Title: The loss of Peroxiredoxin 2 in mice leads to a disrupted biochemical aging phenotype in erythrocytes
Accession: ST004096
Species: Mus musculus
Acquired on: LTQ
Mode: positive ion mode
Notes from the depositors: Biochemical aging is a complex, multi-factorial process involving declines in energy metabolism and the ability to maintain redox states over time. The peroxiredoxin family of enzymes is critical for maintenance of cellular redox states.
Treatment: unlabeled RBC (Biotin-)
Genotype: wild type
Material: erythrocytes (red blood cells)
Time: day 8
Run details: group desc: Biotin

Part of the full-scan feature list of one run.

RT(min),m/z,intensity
5.46,815.6,1.3e5
5.46,654.0,1.1e5
5.46,813.5,1.0e5
5.46,678.5,8.9e4
5.46,414.1,8.2e5
5.46,590.4,2.3e5
5.46,634.5,1.9e5
5.46,530.2,1.8e5
5.46,529.2,1.6e5
5.46,318.1,1.6e5
5.46,382.2,1.5e5
5.46,411.3,1.1e5
5.46,550.4,1.1e5
5.46,468.1,9.9e4
5.46,552.4,9.3e4
5.47,458.2,6.5e5
5.47,463.4,3.3e5
5.47,546.4,3.0e5
5.47,507.4,2.0e5
5.47,551.5,1.4e5
5.47,595.5,9.7e4
5.48,828.6,7.6e5
5.48,419.3,4.3e5
5.48,830.6,4.1e5
5.48,365.9,3.6e5
5.48,850.5,3.0e5
5.48,370.2,1.5e5
5.48,161.0,1.1e5
5.48,375.4,9.9e4
5.48,307.0,1.2e6
5.48,470.1,7.7e5
5.48,329.2,3.7e5
5.48,323.5,3.3e5
5.48,475.4,2.2e5
5.48,520.3,1.7e5
5.48,322.4,9.7e4
5.50,527.6,1.3e5
5.50,101.2,1.1e5
5.50,528.2,4.6e5
5.50,500.3,1.1e5
